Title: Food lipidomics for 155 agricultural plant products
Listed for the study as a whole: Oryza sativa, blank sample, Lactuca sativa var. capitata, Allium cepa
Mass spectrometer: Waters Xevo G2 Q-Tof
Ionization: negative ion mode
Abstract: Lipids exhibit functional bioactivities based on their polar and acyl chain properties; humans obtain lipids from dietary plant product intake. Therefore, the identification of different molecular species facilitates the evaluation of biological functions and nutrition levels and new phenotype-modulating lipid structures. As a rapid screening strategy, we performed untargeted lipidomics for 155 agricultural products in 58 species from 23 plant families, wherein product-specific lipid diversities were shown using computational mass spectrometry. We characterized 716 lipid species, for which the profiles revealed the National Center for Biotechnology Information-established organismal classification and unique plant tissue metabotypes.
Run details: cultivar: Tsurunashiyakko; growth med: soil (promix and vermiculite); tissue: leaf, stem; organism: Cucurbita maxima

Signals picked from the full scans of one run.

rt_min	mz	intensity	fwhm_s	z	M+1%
0.05	168.887	4.4e2	1	-	-
0.05	142.883	2.5e2	3	-	-
0.06	206.967	5.6e2	3	-	-
0.06	184.952	2.0e2	2	-	-
0.06	299.007	2.3e2	2	-	-
0.07	162.978	5.4e2	2	-	-
0.07	137.009	3.1e2	4	-	-
0.07	182.922	2.5e2	2	-	-
0.08	134.865	7.3e2	10	-	-
0.08	136.865	3.5e2	2	-	-
0.08	221.841	6.0e2	1	-	-
0.09	263.890	3.0e2	1	-	-
0.09	189.859	3.4e2	3	-	-
0.09	144.882	3.0e2	2	-	-
0.09	125.872	2.0e2	2	-	-
0.10	206.973	3.7e2	1	-	-
0.10	178.976	2.9e2	3	-	-
0.10	122.895	2.2e2	3	-	-
0.11	255.829	2.7e2	2	-	-
0.11	341.042	3.9e2	2	-	-
0.11	164.833	2.6e2	3	-	-
0.12	160.845	6.0e2	5	-	-
0.13	199.807	3.6e2	1	-	-
0.14	168.889	3.0e2	2	-	-
0.14	299.000	3.8e2	4	-	-
0.14	252.999	3.3e2	3	-	-
0.14	112.999	2.2e2	1	-	-
0.14	206.972	4.8e2	3	-	-
0.14	195.817	2.7e2	2	-	-
0.14	164.837	2.6e2	2	-	-
0.14	182.956	2.1e2	2	-	-
0.15	174.955	3.7e2	2	-	-
0.15	187.864	5.2e2	4	-	-
0.15	178.977	2.1e2	2	-	-
0.16	669.439	4.3e2	2	-	-
0.16	160.840	6.0e2	5	-	-
0.16	182.921	4.0e2	4	-	-
0.17	160.844	5.0e2	4	-	-
0.17	195.810	4.0e2	1	-	-
0.17	189.860	4.0e2	4	-	-
0.17	276.740	2.5e2	2	-	-
0.17	256.956	2.2e2	3	-	-
0.17	182.839	1.9e2	2	-	-
0.17	278.745	2.5e2	3	-	-
0.18	221.843	5.9e2	1	-	-
0.18	170.884	3.8e2	1	-	-
0.18	141.869	3.0e2	3	-	-
0.19	136.863	4.2e2	4	-	-
0.19	174.958	2.2e2	3	-	-
0.19	184.949	2.0e2	2	-	-
0.19	199.807	3.3e2	2	-	-
0.19	164.836	2.0e2	2	-	-
0.20	221.847	5.7e2	1	-	-
0.20	187.862	5.0e2	3	-	-
0.21	137.010	2.9e2	4	-	-
0.22	206.969	3.8e2	1	-	-
0.22	136.866	2.6e2	1	-	-
0.22	178.981	4.0e2	2	-	-
0.22	320.720	3.8e2	2	-	-
0.22	182.923	7.4e2	2	-	-
0.22	109.038	5.4e2	2	-	-
0.22	146.965	3.7e2	2	-	-
0.22	226.902	3.0e2	2	-	-
0.23	158.975	2.9e2	2	-	-
0.24	129.977	3.1e2	3	-	-
0.24	145.949	3.0e2	4	-	-
0.24	142.884	1.9e2	8	-	-
0.24	275.100	6.8e2	6	-	-
0.24	225.063	3.6e2	4	-	-
0.24	387.111	2.1e2	3	-	-
0.25	143.038	7.0e2	5	-	-
0.25	725.243	4.1e2	4	-	-
0.25	387.120	3.9e2	6	-	-
0.27	433.214	6.9e2	5	-	-
0.27	111.004	6.7e2	6	-	-
0.27	115.006	6.1e2	6	-	-
0.27	161.045	5.2e2	5	-	-
0.27	295.099	4.4e2	6	-	-
0.27	671.453	2.5e2	7	-	-
0.27	163.041	2.2e2	7	-	-
0.30	373.144	5.7e2	4	-	-
0.30	159.029	2.7e2	5	-	-
0.31	100.012	2.3e2	6	-	-
0.33	208.986	5.5e2	2	-	-
0.34	255.029	7.1e2	2	-	-
0.34	144.882	3.1e2	3	-	-
0.34	521.166	2.4e2	1	-	-
0.35	467.215	3.2e2	2	-	-
0.35	256.957	3.1e2	2	-	-
0.35	322.719	2.8e2	2	-	-
0.35	193.003	2.1e2	1	-	-
0.35	782.363	1.9e2	1	-	-
0.36	669.447	4.6e2	2	-	-
0.36	206.971	2.2e2	3	-	-
0.36	199.096	3.0e2	2	-	-
0.36	604.332	2.4e2	2	-	-
0.37	182.923	3.1e2	2	-	-
0.37	219.847	3.1e2	3	-	-
0.37	620.310	2.7e2	1	-	-
0.38	603.324	5.7e2	3	-	-
0.38	109.045	3.7e2	2	-	-
0.38	160.842	2.1e2	3	-	-
0.39	162.839	3.3e2	1	-	-
0.40	295.043	4.4e2	3	-	-
0.40	230.767	2.5e2	4	-	-
0.40	278.739	2.3e2	4	-	-
0.40	232.767	4.9e2	3	-	-
0.40	125.899	3.5e2	2	-	-
0.40	320.710	3.4e2	1	-	-
0.41	134.986	2.7e2	4	-	-
0.41	274.745	2.0e2	2	-	-
0.41	102.948	7.7e2	3	-	-
0.41	182.901	3.6e2	2	-	-
0.41	137.009	3.5e2	4	-	-
0.41	194.081	2.8e2	1	-	-
0.41	141.896	2.0e2	2	-	-
0.41	136.862	4.4e2	3	-	-
0.41	299.000	3.4e2	4	-	-
0.41	203.943	2.4e2	3	-	-
0.42	341.049	4.7e2	3	-	-
0.42	144.884	3.1e2	5	-	-
0.42	184.924	4.6e2	2	-	-
0.42	210.899	2.7e2	3	-	-
0.42	166.907	2.4e2	4	-	-
0.43	145.932	2.3e2	2	-	-
0.43	212.898	3.2e2	2	-	-
0.45	174.957	2.3e2	2	-	-
0.46	609.142	5.3e2	3	-	-
0.46	609.154	6.1e2	2	-	-
0.47	219.847	6.1e2	2	-	-
0.47	160.843	5.0e2	5	-	-
0.47	295.043	3.0e2	2	-	-
0.47	232.771	2.3e2	2	-	-
0.48	221.845	4.4e2	2	-	-
0.48	146.940	4.1e2	1	-	-
0.48	137.008	2.4e2	2	-	-
0.49	320.715	4.0e2	5	-	-
0.49	195.811	3.5e2	2	-	-
0.49	463.092	3.0e2	1	-	-
0.49	253.143	4.5e2	2	-	-
0.49	197.809	2.9e2	2	-	-
0.49	221.843	5.6e2	10	-	-
0.50	255.823	2.7e2	1	-	-
0.50	136.865	2.7e2	1	-	-
0.50	261.894	2.0e2	3	-	-
0.51	158.977	2.4e2	2	-	-
0.52	144.881	2.2e2	2	-	-
0.52	348.986	2.9e2	2	-	-
0.52	263.889	2.1e2	3	-	-
0.53	182.947	2.6e2	2	-	-
0.53	164.834	2.4e2	2	-	-
0.53	187.864	4.6e2	2	-	-
0.53	609.144	4.2e2	3	-	-
0.53	322.720	2.8e2	2	-	-
0.54	341.044	1.9e2	2	-	-
0.55	136.859	2.6e2	2	-	-
0.55	167.872	2.0e2	3	-	-
0.55	609.154	2.8e2	2	-	-
0.55	146.940	2.3e2	1	-	-
0.56	276.742	2.3e2	2	-	-
0.57	261.896	2.9e2	1	-	-
0.57	134.864	7.0e2	2	-	-
0.57	144.884	2.6e2	3	-	-
0.57	164.839	2.3e2	4	-	-
0.58	160.842	5.4e2	10	-	-
0.58	178.979	2.8e2	1	-	-
0.58	106.042	2.1e2	1	-	-
0.58	670.450	2.1e2	2	-	-
0.60	180.920	7.5e2	2	-	-
0.60	162.842	5.2e2	6	-	-
0.60	142.880	2.6e2	1	-	-
0.60	182.926	2.3e2	2	-	-
0.61	210.949	6.9e2	3	-	-
0.61	609.145	3.3e2	3	-	-
0.61	320.718	3.2e2	6	-	-
0.61	195.809	2.9e2	2	-	-
0.61	136.862	2.1e2	4	-	-
0.61	187.862	3.4e2	4	-	-
0.62	252.992	5.1e2	2	-	-
0.62	197.807	4.6e2	9	-	-
0.62	109.040	6.8e2	3	-	-
0.62	132.868	5.3e2	6	-	-
0.62	182.835	2.1e2	3	-	-
0.63	134.866	5.2e2	11	-	-
0.63	206.974	4.3e2	3	-	-
0.63	178.978	3.9e2	3	-	-
0.64	341.049	5.4e2	2	-	-
0.64	189.861	2.7e2	2	-	-
0.64	278.738	3.0e2	2	-	-
0.64	182.922	4.3e2	3	-	-
0.65	178.972	5.6e2	2	-	-
0.65	206.968	4.2e2	2	-	-
0.65	162.840	6.4e2	8	-	-
0.66	256.958	3.8e2	3	-	-
0.66	669.455	3.4e2	2	-	-
0.66	320.722	3.2e2	2	-	-
0.67	293.175	5.8e2	5	-	-
0.67	109.043	5.2e2	3	-	-
0.67	143.867	3.1e2	4	-	-
0.67	137.010	2.6e2	4	-	-
